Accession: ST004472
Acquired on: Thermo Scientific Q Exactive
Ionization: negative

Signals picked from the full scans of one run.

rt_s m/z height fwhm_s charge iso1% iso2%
790 313.017 2.2e5 7 - - -
790 148.024 2.2e5 7 - - -
790 227.936 1.6e5 10 - - -
790 175.047 1.1e5 9 - - -
790 141.071 1.1e5 16 - - -
791 306.028 2.1e5 7 - - -
791 269.002 1.9e5 9 - - -
791 334.078 1.6e5 6 1 18 -
791 78.035 1.4e5 7 - - -
791 286.055 1.3e5 7 - - -
792 145.069 7.1e5 6 1 5 -
792 99.009 5.2e5 10 - - -
792 159.066 1.9e5 12 - - -
792 101.056 1.8e5 6 - - -
792 141.069 1.3e5 32 - - -
793 144.958 7.4e5 8 - - -
793 144.077 5.9e5 4 - - -
793 170.045 4.4e5 7 - - -
793 277.049 2.7e5 11 - - -
793 158.082 1.5e5 18 - - -
793 100.077 1.3e5 7 - - -
794 118.093 5.7e5 13 - - -
794 151.018 1.6e5 18 - - -
794 143.071 1.2e5 64 - - -
796 245.114 2.7e5 8 1 17 -
796 203.075 1.7e5 21 - - -
796 153.981 1.6e5 9 - - -
796 328.115 1.5e5 11 - - -
797 212.092 8.4e5 8 - - -
797 200.054 8.2e5 17 - - -
797 118.091 8.0e5 11 - - -
797 118.011 5.2e5 6 1 8 -
797 256.082 3.8e5 8 - - -
797 165.040 2.8e5 24 - - -
797 103.040 2.4e5 28 - - -
797 118.014 2.1e5 7 - - -
797 119.048 2.1e5 16 - - -
797 234.061 1.7e5 7 - - -
797 123.902 1.6e5 60 - - -
797 286.048 1.4e5 12 - - -
797 99.045 1.3e5 8 - - -
797 274.073 1.2e5 8 - - -
797 173.045 1.1e5 24 - - -
797 398.123 1.1e5 11 - - -
797 175.061 1.1e5 23 - - -
798 203.028 4.7e5 11 - - -
798 304.134 2.6e5 11 - - -
798 250.992 2.5e5 13 - - -
798 86.024 2.5e5 19 - - -
798 85.029 1.9e5 10 - - -
798 237.109 1.9e5 10 - - -
798 176.009 1.6e5 13 - - -
798 91.050 1.6e5 16 - - -
798 122.975 1.4e5 15 - - -
798 316.140 1.4e5 8 - - -
798 280.028 1.1e5 13 - - -
799 259.091 7.9e5 11 1 9 -
799 174.040 3.2e5 9 - - -
799 191.019 2.8e5 44 - - -
799 231.087 1.6e5 10 - - -
799 116.928 1.6e5 15 - - -
799 301.129 1.2e5 13 1 29 -
801 302.045 3.8e5 9 - - -
801 302.124 1.8e5 8 - - -
801 136.891 1.7e5 56 - - -
801 191.056 1.5e5 18 - - -
801 260.062 1.5e5 14 - - -
801 287.124 1.4e5 7 - - -
801 374.093 1.3e5 11 - - -
801 140.963 1.2e5 20 - - -
801 207.073 1.2e5 12 - - -
801 359.124 1.1e5 9 - - -
803 288.108 8.1e5 8 - - -
803 115.040 7.0e5 81 1 6 -
803 231.098 6.5e5 8 - - -
803 308.098 4.4e5 11 1 16 -
803 145.050 3.9e5 13 - - -
803 273.052 3.5e5 8 - - -
803 148.991 3.1e5 8 - - -
803 207.080 1.9e5 6 - - -
803 132.868 1.9e5 10 - - -
803 275.113 1.4e5 15 - - -
803 311.108 1.3e5 10 - - -
803 232.082 1.3e5 8 - - -
803 134.865 1.3e5 7 - - -
803 243.062 1.2e5 7 - - -
803 217.071 1.1e5 10 - - -
804 202.072 5.7e5 6 - - -
804 217.003 3.5e5 43 - - -
804 259.056 3.3e5 12 - - -
804 135.029 3.0e5 22 - - -
804 290.124 1.8e5 7 - - -
804 204.051 1.4e5 7 - - -
804 166.034 1.3e5 13 - - -
804 331.071 1.2e5 8 - - -
804 171.066 1.2e5 24 - - -
807 260.058 6.6e5 6 1 12 -
807 130.998 3.6e5 25 - - -
807 170.045 3.1e5 9 - - -
807 195.077 1.9e5 15 - - -
807 220.119 1.3e5 15 - - -
808 236.987 8.2e5 15 - - -
808 92.975 3.6e5 67 - - -
808 279.034 3.5e5 15 - - -
808 294.029 2.0e5 7 - - -
808 235.991 1.9e5 12 - - -
808 343.078 1.6e5 16 - - -
808 296.951 1.5e5 33 - - -
808 315.080 1.5e5 6 - - -
808 259.062 1.5e5 5 - - -
808 558.153 1.4e5 4 - - -
808 410.563 1.4e5 7 - - -
809 256.082 7.4e5 6 1 13 -
809 92.034 6.8e5 24 - - -
809 336.050 3.4e5 8 - - -
809 188.137 1.4e5 10 - - -
809 156.027 1.2e5 15 - - -
809 380.058 1.2e5 7 - - -
810 145.117 4.1e5 17 - - -
810 138.970 1.6e5 9 - - -
810 459.086 1.2e5 7 - - -
811 129.019 9.0e5 7 1 7 -
811 784.148 8.2e5 8 1 37 9
811 347.102 7.5e5 10 1 14 -
811 174.040 3.4e5 7 - - -
811 74.045 3.1e5 24 - - -
811 74.004 3.0e5 7 - - -
811 166.084 3.0e5 18 - - -
811 165.948 2.8e5 7 - - -
811 145.007 2.3e5 12 - - -
811 193.065 1.2e5 12 - - -
811 324.050 1.2e5 8 - - -
813 555.977 7.2e5 9 1 30 48
813 288.109 4.7e5 6 - - -
813 471.082 2.1e5 8 - - -
813 231.062 1.9e5 7 - - -
813 367.056 1.9e5 11 - - -
813 116.035 1.5e5 52 - - -
813 167.011 1.5e5 11 - - -
813 189.088 1.4e5 15 - - -
813 565.090 1.3e5 6 - - -
813 260.070 1.3e5 7 - - -
813 286.050 1.1e5 10 - - -
815 664.116 4.6e5 8 1 29 -
815 166.082 4.6e5 7 - - -
815 177.040 3.7e5 11 - - -
815 808.116 3.2e5 9 1 28 -
815 165.945 2.9e5 16 - - -
815 438.082 2.6e5 13 - - -
815 227.064 2.1e5 15 - - -
815 125.035 1.7e5 9 - - -
815 96.969 1.5e5 63 - - -
815 148.071 1.3e5 9 - - -
815 258.072 1.3e5 16 - - -
815 261.073 1.2e5 7 - - -
816 249.054 5.5e5 10 - - -
816 145.005 4.0e5 11 - - -
816 245.046 3.5e5 12 - - -
816 337.058 3.2e5 14 - - -
816 74.004 3.0e5 13 - - -
816 635.142 2.7e5 16 - - -
816 383.114 2.6e5 13 - - -
816 101.072 1.8e5 14 - - -
816 186.038 1.8e5 20 - - -
816 402.164 1.6e5 10 - - -
816 229.011 1.4e5 10 - - -
816 205.071 1.4e5 8 - - -
816 143.046 1.2e5 10 - - -
818 306.252 9.5e5 10 - - -
818 308.992 9.0e5 10 - - -
818 275.021 7.5e5 10 - - -
818 104.001 4.9e5 20 - - -
818 394.135 3.4e5 14 - - -
818 262.093 3.3e5 14 - - -
818 382.100 2.4e5 8 - - -
818 131.046 2.2e5 10 - - -
818 274.025 2.2e5 8 - - -
818 118.013 1.7e5 15 - - -
818 114.964 1.5e5 15 - - -
818 364.118 1.5e5 8 - - -
818 475.111 1.2e5 10 - - -
818 595.203 1.2e5 5 - - -
818 78.958 1.1e5 10 - - -
820 328.058 9.3e5 20 1 12 -
820 72.993 6.6e5 25 - - -
820 193.035 6.5e5 12 1 8 -
820 305.912 5.6e5 17 - - -
820 267.072 4.1e5 7 - - -
820 196.045 2.9e5 10 - - -
820 102.088 2.4e5 8 - - -
820 198.052 2.0e5 10 - - -
820 228.049 2.0e5 20 - - -
820 280.012 1.8e5 12 - - -
820 455.096 1.8e5 10 - - -
820 127.988 1.8e5 10 - - -
820 290.981 1.6e5 5 - - -
820 218.103 1.3e5 43 - - -
820 160.007 1.2e5 8 - - -
821 521.131 6.8e5 10 1 19 -
821 147.043 6.6e5 6 - - -
